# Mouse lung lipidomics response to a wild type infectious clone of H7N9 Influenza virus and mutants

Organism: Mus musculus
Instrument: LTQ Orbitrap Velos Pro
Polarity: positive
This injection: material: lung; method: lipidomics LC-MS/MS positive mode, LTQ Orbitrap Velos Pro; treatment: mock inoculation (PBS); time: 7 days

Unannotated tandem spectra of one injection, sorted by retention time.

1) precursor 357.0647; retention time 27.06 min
idx	m/z	intensidad %
1	115.038	35
2	132.996	16
3	227.179	10
4	245.172	57
5	267.037	21
6	268.056	16
7	269.009	100
8	297.194	14
9	299.107	8
10	312.274	13
11	321.297	9
12	339.224	42
13	340.403	11
14	341.097	10

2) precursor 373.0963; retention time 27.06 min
idx	m/z	intensidad %
1	106.086	10
2	116.968	12
3	195.034	16
4	196.038	22
5	197.039	26
6	268.994	17
7	283.262	41
8	285.008	25
9	286.009	16
10	287.005	100
11	311.293	20
12	312.294	12
13	330.915	7
14	357.066	64

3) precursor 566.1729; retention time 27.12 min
idx	m/z	intensidad %
1	223.089	18
2	281.070	52
3	297.080	24
4	299.015	14
5	371.148	17
6	372.225	14
7	461.231	14
8	503.371	24
9	520.580	23
10	521.229	100
11	530.467	12
12	548.594	61
13	549.463	13
14	550.118	14

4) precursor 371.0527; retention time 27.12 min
idx	m/z	intensidad %
1	116.968	15
2	118.983	2
3	159.014	3
4	161.030	2
5	192.897	3
6	195.035	100
7	252.954	2
8	268.949	8
9	285.008	6
10	310.996	10
11	329.006	11
12	353.042	4
13	355.069	7
14	371.053	6

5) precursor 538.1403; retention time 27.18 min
idx	m/z	intensidad %
1	281.051	11
2	282.045	4
3	283.004	13
4	419.838	12
5	457.519	2
6	475.400	5
7	477.858	8
8	478.858	18
9	480.020	3
10	492.383	2
11	493.480	7
12	505.099	37
13	520.138	19
14	521.127	100

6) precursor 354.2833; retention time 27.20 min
idx	m/z	intensidad %
1	103.047	100
2	119.094	1
3	175.036	68
4	266.917	10
5	309.161	3
6	335.352	1
7	336.336	11
8	337.205	30

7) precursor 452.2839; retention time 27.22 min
idx	m/z	intensidad %
1	179.111	6
2	258.290	10
3	279.262	6
4	295.151	7
5	389.342	16
6	392.204	11
7	393.429	5
8	394.280	6
9	405.928	4
10	407.242	100
11	408.254	6
12	416.373	5
13	434.248	66
14	435.296	44

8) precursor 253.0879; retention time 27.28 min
idx	m/z	intensidad %
1	123.138	4
2	151.113	7
3	153.090	5
4	169.095	6
5	175.070	5
6	189.197	4
7	193.065	11
8	195.030	48
9	197.155	5
10	207.243	10
11	209.192	6
12	210.995	65
13	235.215	100
14	236.067	5

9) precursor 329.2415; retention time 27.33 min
idx	m/z	intensidad %
1	175.052	12
2	176.992	6
3	181.150	5
4	183.094	3
5	197.087	3
6	209.203	3
7	251.036	54
8	253.007	100
9	254.001	4
10	255.164	8
11	269.328	7
12	284.250	11
13	311.116	37
14	312.151	6

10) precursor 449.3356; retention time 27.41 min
idx	m/z	intensidad %
1	295.237	11
2	319.173	12
3	361.428	11
4	368.272	10
5	386.357	11
6	389.295	48
7	391.266	19
8	393.032	44
9	404.207	43
10	405.268	13
11	430.714	23
12	431.411	100
13	432.276	23
14	433.096	22

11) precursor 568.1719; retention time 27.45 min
idx	m/z	intensidad %
1	463.249	8
2	481.374	6
3	487.442	13
4	492.346	6
5	505.370	42
6	508.310	16
7	509.540	7
8	510.343	12
9	523.354	100
10	534.507	6
11	549.543	10
12	550.454	60
13	551.478	26
14	559.346	15

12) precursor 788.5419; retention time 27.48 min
idx	m/z	intensidad %
1	183.981	22
2	504.250	2
3	603.569	100
4	604.686	3
5	616.469	1
6	647.663	2
7	688.531	2
8	689.749	2
9	711.530	3
10	728.648	2
11	743.596	3
12	752.687	1
13	770.553	35
14	771.570	2

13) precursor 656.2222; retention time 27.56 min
idx	m/z	intensidad %
1	206.957	9
2	222.988	25
3	297.065	4
4	355.036	41
5	371.049	100
6	372.034	3
7	429.137	5
8	445.090	50
9	575.565	3
10	593.163	27
11	599.397	3
12	610.446	3
13	637.514	3
14	638.431	4

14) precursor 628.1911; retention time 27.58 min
idx	m/z	intensidad %
1	222.973	11
2	341.294	100
3	342.286	27
4	355.172	12
5	371.093	29
6	445.164	9
7	547.481	13
8	564.294	13
9	565.434	20
10	583.417	11
11	592.929	23
12	609.534	16
13	610.490	33
14	611.368	24

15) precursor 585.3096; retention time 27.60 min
idx	m/z	intensidad %
1	194.958	100
2	325.109	11
3	504.419	13
4	506.487	13
5	522.465	32
6	525.383	12
7	527.377	22
8	540.317	38
9	541.681	12
10	543.285	15
11	555.917	11
12	566.934	20
13	567.555	74
14	568.545	24

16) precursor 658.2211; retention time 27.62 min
idx	m/z	intensidad %
1	223.085	22
2	225.047	19
3	355.102	22
4	356.116	19
5	356.995	36
6	371.081	57
7	372.054	51
8	373.045	100
9	445.087	22
10	446.168	16
11	447.107	53
12	595.112	44
13	640.579	21
14	641.533	22

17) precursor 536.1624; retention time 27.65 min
idx	m/z	intensidad %
1	149.044	60
2	167.055	13
3	221.083	13
4	223.062	10
5	239.094	6
6	281.050	78
7	299.060	100
8	326.964	6
9	341.016	10
10	344.975	24
11	359.027	15
12	415.035	45
13	417.856	8
14	476.868	10

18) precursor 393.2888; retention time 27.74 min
idx	m/z	intensidad %
1	71.066	15
2	113.085	34
3	114.050	24
4	148.922	69
5	149.934	71
6	150.975	55
7	154.919	30
8	166.974	14
9	168.060	15
10	263.086	20
11	279.082	17
12	280.152	63
13	281.131	100
14	375.306	42

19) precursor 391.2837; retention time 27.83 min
idx	m/z	intensidad %
1	113.045	31
2	148.945	100
3	166.963	23
4	233.114	3
5	260.278	3
6	261.075	17
7	279.088	96
8	279.890	1
9	289.106	1

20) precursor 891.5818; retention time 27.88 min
idx	m/z	intensidad %
1	219.153	28
2	440.235	17
3	505.345	69
4	506.239	100
5	507.360	82
6	524.370	19
7	706.570	34
8	770.558	43
9	787.706	19
10	804.701	18
11	832.092	17
12	845.703	16
13	861.678	47
14	873.765	57

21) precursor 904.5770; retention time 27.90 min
idx	m/z	intensidad %
1	660.478	12
2	701.587	12
3	716.642	15
4	719.659	33
5	800.664	13
6	817.534	75
7	819.581	20
8	841.913	16
9	846.687	15
10	856.617	28
11	868.628	21
12	869.806	23
13	886.696	100
14	887.704	89

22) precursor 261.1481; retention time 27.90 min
idx	m/z	intensidad %
1	111.107	81
2	118.984	87
3	121.101	100
4	129.139	97
5	147.080	100
6	159.017	98
7	201.159	85
8	259.088	81

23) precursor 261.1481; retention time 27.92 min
idx	m/z	intensidad %
1	123.117	9
2	173.179	21
3	177.125	18
4	184.993	11
5	190.884	12
6	201.119	12
7	203.128	8
8	205.053	13
9	215.188	12
10	216.112	8
11	217.027	9
12	229.284	8
13	243.096	100
14	244.063	40

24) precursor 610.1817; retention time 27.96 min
idx	m/z	intensidad %
1	149.044	19
2	167.054	5
3	221.083	33
4	225.042	4
5	239.094	14
6	266.998	5
7	281.050	16
8	285.008	36
9	299.060	20
10	344.975	6
11	355.068	100
12	400.983	11
13	415.035	10
14	418.994	8

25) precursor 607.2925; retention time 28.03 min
idx	m/z	intensidad %
1	216.960	13
2	265.292	1
3	267.300	2
4	323.196	4
5	413.237	100
6	414.004	2
7	477.199	1
8	532.652	1
9	547.401	2
10	549.284	2
11	551.435	1
12	588.498	2
13	589.566	8

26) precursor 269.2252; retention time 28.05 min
idx	m/z	intensidad %
1	109.032	5
2	123.029	6
3	135.102	5
4	163.154	5
5	169.148	5
6	173.205	5
7	175.166	7
8	177.202	6
9	187.095	8
10	199.197	5
11	213.218	16
12	227.208	7
13	233.192	20
14	251.178	100

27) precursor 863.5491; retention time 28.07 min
idx	m/z	intensidad %
1	579.542	11
2	656.735	29
3	678.750	100
4	706.471	13
5	733.713	12
6	762.595	23
7	765.765	27
8	776.659	47
9	787.734	10
10	803.796	13
11	833.318	12
12	845.176	23
13	845.811	50
14	846.763	16

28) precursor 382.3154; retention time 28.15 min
idx	m/z	intensidad %
1	103.065	100
2	175.135	44
3	308.249	4
4	322.212	6
5	323.224	21
6	324.230	7
7	337.260	25
8	339.103	4
9	341.237	12
10	346.225	11
11	347.269	5
12	364.283	35
13	365.201	15
14	382.319	3

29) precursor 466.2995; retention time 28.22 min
idx	m/z	intensidad %
1	123.078	3
2	155.065	3
3	312.367	10
4	345.144	3
5	403.204	10
6	406.318	10
7	407.339	4
8	408.436	3
9	420.440	5
10	421.308	49
11	431.298	4
12	447.503	8
13	448.336	100
14	449.213	26

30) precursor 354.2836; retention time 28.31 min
idx	m/z	intensidad %
1	87.075	1
2	103.042	100
3	163.137	1
4	175.040	74
5	266.951	2
6	294.166	1
7	309.243	3
8	336.345	11
9	337.206	36

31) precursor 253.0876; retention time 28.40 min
idx	m/z	intensidad %
1	109.109	6
2	123.032	5
3	168.962	7
4	174.990	5
5	177.013	10
6	179.216	5
7	193.045	17
8	195.003	47
9	196.994	10
10	207.183	11
11	210.979	100
12	217.232	22
13	235.152	99
14	236.236	6

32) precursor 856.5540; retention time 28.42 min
idx	m/z	intensidad %
1	93.053	2
2	184.072	100
3	213.852	2
4	225.891	2
5	253.035	2
6	305.978	11
7	321.208	3
8	325.702	2
9	452.341	2
10	465.228	7
11	485.201	11
12	618.079	2
13	769.470	92
14	823.877	3

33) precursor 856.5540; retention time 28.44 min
idx	m/z	intensidad %
1	184.023	6
2	306.007	6
3	487.295	2
4	572.315	5
5	653.640	4
6	671.578	31
7	715.721	2
8	769.547	100
9	770.613	4
10	797.587	2
11	798.577	2
12	812.638	4
13	820.662	7
14	838.631	50

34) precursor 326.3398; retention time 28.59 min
idx	m/z	intensidad %
1	163.072	15
2	174.966	10
3	250.916	100
4	252.128	5
5	266.246	13
6	267.201	7
7	268.211	7
8	280.237	10
9	281.252	17
10	291.158	8
11	294.293	6
12	298.157	8
13	308.311	51
14	309.221	24

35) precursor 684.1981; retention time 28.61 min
idx	m/z	intensidad %
1	149.044	44
2	221.083	33
3	225.042	39
4	239.094	20
5	281.050	17
6	285.009	41
7	299.061	13
8	324.985	8
9	341.016	66
10	342.996	7
11	355.068	31
12	359.027	100
13	400.983	13
14	418.994	8

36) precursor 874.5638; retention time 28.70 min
idx	m/z	intensidad %
1	524.323	10
2	575.662	7
3	590.158	6
4	592.425	6
5	662.543	5
6	671.641	10
7	689.697	100
8	770.689	7
9	787.724	14
10	800.628	15
11	816.567	7
12	838.597	8
13	856.651	29
14	857.738	7

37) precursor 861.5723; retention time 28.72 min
idx	m/z	intensidad %
1	213.039	4
2	219.044	5
3	468.258	4
4	486.209	5
5	498.274	10
6	524.392	8
7	592.237	100
8	648.294	17
9	676.643	14
10	770.515	5
11	774.635	5
12	787.526	7
13	843.635	13
14	844.624	4

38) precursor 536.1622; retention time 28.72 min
idx	m/z	intensidad %
1	149.044	56
2	167.055	12
3	221.083	12
4	223.062	10
5	239.093	5
6	281.050	77
7	299.060	100
8	326.963	6
9	341.016	10
10	344.975	27
11	359.027	15
12	415.035	39
13	417.856	4
14	476.869	4

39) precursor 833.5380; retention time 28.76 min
idx	m/z	intensidad %
1	219.116	3
2	355.090	6
3	356.061	7
4	486.226	3
5	590.687	4
6	592.222	100
7	647.769	15
8	648.401	87
9	649.579	3
10	704.269	34
11	745.572	3
12	746.620	5
13	747.515	10
14	815.743	6

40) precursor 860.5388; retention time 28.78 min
idx	m/z	intensidad %
1	207.903	7
2	653.650	10
3	657.559	11
4	674.705	12
5	675.585	100
6	678.548	6
7	755.488	6
8	762.677	13
9	772.683	9
10	773.553	70
11	801.631	15
12	824.632	12
13	842.546	75
14	843.514	9

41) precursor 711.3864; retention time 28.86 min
idx	m/z	intensidad %
1	367.331	6
2	404.070	13
3	579.316	6
4	587.589	7
5	612.945	9
6	613.588	23
7	648.613	10
8	651.428	11
9	652.796	6
10	653.416	100
11	666.672	10
12	692.883	13
13	693.669	21
14	694.572	9

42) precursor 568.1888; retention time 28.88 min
idx	m/z	intensidad %
1	355.130	2
2	371.109	35
3	372.104	3
4	447.318	2
5	481.280	4
6	505.365	15
7	508.485	3
8	510.280	2
9	519.147	100
10	523.346	23
11	533.331	4
12	549.481	5
13	550.390	12
14	551.595	8

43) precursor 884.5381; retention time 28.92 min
idx	m/z	intensidad %
1	600.379	5
2	624.674	6
3	627.744	5
4	699.639	24
5	743.455	7
6	772.251	4
7	797.689	100
8	826.932	4
9	840.666	4
10	849.537	4
11	853.488	6
12	866.180	10
13	866.812	37
14	867.454	4

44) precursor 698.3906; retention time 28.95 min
idx	m/z	intensidad %
1	283.224	17
2	453.288	17
3	511.383	24
4	513.542	17
5	557.554	73
6	574.659	38
7	600.659	100
8	611.469	27
9	635.371	31
10	640.726	18
11	653.486	44
12	663.719	17
13	680.630	99
14	681.496	46

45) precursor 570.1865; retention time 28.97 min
idx	m/z	intensidad %
1	355.284	4
2	356.878	5
3	371.244	10
4	372.076	7
5	373.095	34
6	385.404	5
7	435.457	3
8	465.513	4
9	507.556	6
10	512.479	5
11	521.110	100
12	525.510	4
13	552.573	9
14	553.566	16

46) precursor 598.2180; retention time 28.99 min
idx	m/z	intensidad %
1	281.026	3
2	283.071	3
3	355.098	3
4	357.120	3
5	370.987	12
6	372.075	12
7	373.078	28
8	447.225	2
9	505.047	11
10	519.185	2
11	520.241	7
12	521.123	100
13	521.871	3
14	580.566	2

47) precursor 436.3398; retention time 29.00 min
idx	m/z	intensidad %
1	98.984	19
2	100.112	100
3	102.122	5
4	149.023	83
5	156.867	6
6	159.828	8
7	179.171	6
8	252.903	7
9	282.895	7
10	357.659	7
11	436.339	8

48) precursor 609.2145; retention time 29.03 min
idx	m/z	intensidad %
1	268.126	27
2	468.832	14
3	511.584	14
4	533.509	15
5	545.390	26
6	546.506	25
7	548.704	17
8	549.434	15
9	551.426	22
10	553.354	16
11	563.792	38
12	590.670	71
13	591.443	100
14	592.557	38

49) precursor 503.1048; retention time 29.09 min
idx	m/z	intensidad %
1	100.111	2
2	147.065	7
3	149.044	100
4	167.054	21
5	221.083	17
6	239.093	10
7	281.050	57
8	299.060	78
9	326.964	15
10	341.016	12
11	344.974	45
12	359.027	18
13	399.004	2
14	415.034	38

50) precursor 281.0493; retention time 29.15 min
idx	m/z	intensidad %
1	111.136	4
2	123.039	4
3	137.119	5
4	179.138	4
5	207.081	6
6	221.182	11
7	223.112	8
8	235.163	6
9	239.164	4
10	245.268	17
11	246.243	4
12	253.115	4
13	263.158	100
14	264.120	11

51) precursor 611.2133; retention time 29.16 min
idx	m/z	intensidad %
1	149.044	58
2	221.083	62
3	222.083	41
4	239.094	30
5	240.094	20
6	281.050	25
7	282.049	18
8	285.008	100
9	286.008	74
10	299.060	38
11	300.060	36
12	355.068	66
13	356.068	87
14	401.983	30

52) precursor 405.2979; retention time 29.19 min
idx	m/z	intensidad %
1	99.091	52
2	113.119	52
3	127.099	48
4	141.075	62
5	148.973	42
6	247.163	99
7	261.090	96
8	265.232	33
9	275.054	100
10	279.260	35
11	289.176	53
12	293.114	30
13	307.210	18
14	387.406	41

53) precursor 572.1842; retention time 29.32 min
idx	m/z	intensidad %
1	241.279	11
2	263.225	9
3	373.163	15
4	375.136	9
5	509.361	30
6	523.065	100
7	523.666	9
8	527.509	30
9	536.441	14
10	537.350	8
11	553.740	9
12	554.528	42
13	555.448	29
14	563.390	18

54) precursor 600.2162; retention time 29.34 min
idx	m/z	intensidad %
1	372.171	6
2	373.184	15
3	374.218	11
4	375.029	24
5	449.367	4
6	507.207	12
7	521.253	4
8	522.420	21
9	523.164	100
10	537.450	8
11	539.568	3
12	582.063	9
13	582.928	7
14	583.544	8

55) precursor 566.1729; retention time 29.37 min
idx	m/z	intensidad %
1	184.024	17
2	281.102	6
3	297.057	7
4	299.044	10
5	372.170	8
6	485.370	5
7	503.273	18
8	506.277	5
9	520.596	16
10	521.245	53
11	530.474	6
12	547.621	11
13	548.557	100
14	549.478	5

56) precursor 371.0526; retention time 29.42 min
idx	m/z	intensidad %
1	111.030	2
2	129.009	11
3	146.997	11
4	195.018	12
5	241.116	12
6	259.150	39
7	294.992	5
8	311.148	8
9	326.221	2
10	329.025	44
11	352.391	2
12	353.136	12
13	355.046	100
14	355.849	3

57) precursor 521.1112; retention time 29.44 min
idx	m/z	intensidad %
1	207.007	7
2	223.091	33
3	281.017	100
4	282.072	12
5	283.029	28
6	297.068	20
7	298.973	22
8	366.437	10
9	463.341	7
10	475.477	10
11	502.377	40
12	503.301	73
13	504.384	14
14	505.123	87

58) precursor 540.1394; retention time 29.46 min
idx	m/z	intensidad %
1	285.110	9
2	340.370	9
3	435.237	10
4	449.454	8
5	459.346	8
6	477.435	56
7	479.546	8
8	494.404	8
9	495.311	65
10	505.409	9
11	507.130	36
12	521.395	17
13	522.493	54
14	523.319	100

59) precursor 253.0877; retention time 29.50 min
idx	m/z	intensidad %
1	121.120	4
2	123.034	5
3	135.055	4
4	137.069	4
5	169.043	10
6	171.197	8
7	193.045	17
8	195.120	62
9	197.074	11
10	207.154	14
11	210.971	88
12	217.176	24
13	235.126	100
14	236.288	6

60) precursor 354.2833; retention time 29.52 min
idx	m/z	intensidad %
1	103.040	100
2	174.982	71
3	266.928	3
4	291.192	1
5	309.133	3
6	336.295	9
7	337.201	34
